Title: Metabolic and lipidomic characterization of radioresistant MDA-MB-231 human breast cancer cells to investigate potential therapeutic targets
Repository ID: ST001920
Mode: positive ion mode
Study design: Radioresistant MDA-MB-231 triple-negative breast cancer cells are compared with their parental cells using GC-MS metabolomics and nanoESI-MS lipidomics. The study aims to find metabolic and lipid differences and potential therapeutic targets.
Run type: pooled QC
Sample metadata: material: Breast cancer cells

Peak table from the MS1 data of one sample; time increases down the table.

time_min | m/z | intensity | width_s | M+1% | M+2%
0.67 | 754.5 | 1.8e4 | 5 | - | -
0.67 | 784.2 | 2.7e4 | 5 | - | -
0.67 | 825.5 | 2.2e4 | 4 | - | -
0.67 | 735.4 | 1.9e4 | 4 | - | -
0.67 | 811.0 | 1.8e4 | 1 | - | -
0.67 | 639.6 | 1.7e4 | 2 | - | -
0.67 | 629.4 | 1.7e4 | 3 | - | -
0.67 | 578.7 | 3.6e4 | 9 | - | -
0.67 | 704.7 | 2.1e4 | 1 | - | -
0.67 | 805.5 | 1.9e4 | 1 | - | -
0.67 | 807.4 | 1.9e4 | 2 | - | -
0.67 | 613.4 | 1.8e4 | 3 | - | -
0.67 | 722.4 | 1.7e4 | 2 | - | -
0.67 | 596.8 | 1.7e4 | 8 | - | -
0.68 | 815.4 | 2.8e4 | 10 | - | -
0.68 | 824.1 | 2.4e4 | 14 | - | -
0.68 | 944.0 | 2.0e4 | 4 | 65 | -
0.68 | 821.7 | 1.9e4 | 5 | - | -
0.68 | 1039.5 | 2.1e4 | 4 | - | -
0.68 | 593.2 | 1.9e4 | 1 | - | -
0.68 | 626.5 | 2.6e4 | 5 | - | -
0.68 | 609.5 | 2.5e4 | 8 | - | -
0.68 | 797.0 | 2.3e4 | 6 | - | -
0.68 | 1034.2 | 2.0e4 | 3 | - | -
0.68 | 705.5 | 1.7e4 | 2 | - | -
0.68 | 985.9 | 2.2e4 | 4 | 63 | -
0.68 | 1019.1 | 1.9e4 | 1 | - | -
0.68 | 763.1 | 1.9e4 | 3 | 60 | -
0.68 | 1038.3 | 1.7e4 | 4 | - | -
0.68 | 717.5 | 1.7e4 | 1 | - | -
0.68 | 1038.7 | 1.7e4 | 1 | - | -
0.68 | 748.4 | 2.6e4 | 7 | 51 | -
0.68 | 733.3 | 2.5e4 | 2 | - | -
0.68 | 613.0 | 2.2e4 | 14 | - | -
0.68 | 522.4 | 1.9e4 | 8 | - | -
0.68 | 641.2 | 1.9e4 | 5 | - | -
0.69 | 800.0 | 3.2e4 | 2 | - | -
0.69 | 706.5 | 2.6e4 | 7 | - | -
0.69 | 536.8 | 2.0e4 | 1 | - | -
0.69 | 809.6 | 1.7e4 | 6 | - | -
0.69 | 811.2 | 1.7e4 | 3 | - | -
0.69 | 598.4 | 1.7e4 | 2 | - | -
0.69 | 1032.6 | 2.1e4 | 4 | - | -
0.69 | 823.0 | 2.1e4 | 16 | - | -
0.69 | 679.8 | 2.1e4 | 2 | - | -
0.69 | 686.9 | 1.9e4 | 4 | - | -
0.69 | 671.9 | 1.8e4 | 2 | - | -
0.69 | 757.9 | 2.8e4 | 4 | - | -
0.69 | 733.7 | 2.6e4 | 2 | - | -
0.69 | 790.5 | 2.5e4 | 4 | 54 | -
0.69 | 812.4 | 2.2e4 | 11 | - | -
0.69 | 608.1 | 2.1e4 | 1 | - | -
0.69 | 537.4 | 2.1e4 | 4 | - | -
0.69 | 895.7 | 2.9e4 | 7 | - | -
0.69 | 706.6 | 2.9e4 | 5 | - | -
0.69 | 808.5 | 2.5e4 | 4 | - | -
0.69 | 684.1 | 2.5e4 | 3 | 57 | -
0.69 | 623.1 | 2.4e4 | 3 | - | -
0.69 | 730.5 | 2.0e4 | 3 | - | -
0.69 | 827.3 | 1.9e4 | 1 | - | -
0.69 | 592.2 | 1.9e4 | 2 | - | -
0.69 | 687.9 | 1.8e4 | 2 | - | -
0.69 | 1035.6 | 3.5e4 | 1 | - | -
0.69 | 812.7 | 2.6e4 | 3 | - | -
0.69 | 794.5 | 2.1e4 | 6 | - | -
0.69 | 1033.4 | 2.1e4 | 8 | - | -
0.69 | 806.7 | 1.9e4 | 3 | 74 | -
0.69 | 835.4 | 1.8e4 | 2 | - | -
0.69 | 921.1 | 1.8e4 | 2 | - | -
0.70 | 608.3 | 2.8e4 | 3 | - | -
0.70 | 1168.1 | 2.5e4 | 3 | - | -
0.70 | 783.5 | 2.4e4 | 12 | - | -
0.70 | 686.1 | 2.0e4 | 14 | - | -
0.70 | 1057.0 | 2.0e4 | 2 | - | -
0.70 | 719.7 | 1.8e4 | 3 | - | -
0.70 | 610.3 | 3.0e4 | 8 | - | -
0.70 | 810.6 | 2.5e4 | 6 | 79 | -
0.70 | 1042.0 | 2.2e4 | 8 | - | -
0.70 | 1055.4 | 2.2e4 | 3 | - | -
0.70 | 625.0 | 2.1e4 | 6 | - | -
0.70 | 775.4 | 2.9e4 | 11 | - | -
0.70 | 834.6 | 2.1e4 | 3 | - | -
0.70 | 581.1 | 1.7e4 | 1 | - | -
0.70 | 805.1 | 3.6e4 | 10 | - | -
0.70 | 1035.9 | 3.4e4 | 6 | 67 | -
0.70 | 615.1 | 2.2e4 | 2 | - | -
0.70 | 808.4 | 2.1e4 | 6 | - | -
0.70 | 564.4 | 2.1e4 | 2 | - | -
0.70 | 606.8 | 1.9e4 | 12 | - | -
0.70 | 640.7 | 1.9e4 | 4 | - | -
0.70 | 721.6 | 2.3e4 | 2 | - | -
0.70 | 596.0 | 2.3e4 | 4 | - | -
0.70 | 747.5 | 2.2e4 | 4 | - | -
0.70 | 814.6 | 2.1e4 | 4 | - | -
0.70 | 821.7 | 2.1e4 | 6 | - | -
0.70 | 744.5 | 1.9e4 | 9 | - | -
0.70 | 845.0 | 1.7e4 | 2 | - | -
0.70 | 944.3 | 1.7e4 | 8 | - | -
0.71 | 523.1 | 2.5e4 | 7 | - | -
0.71 | 813.3 | 2.0e4 | 5 | - | -
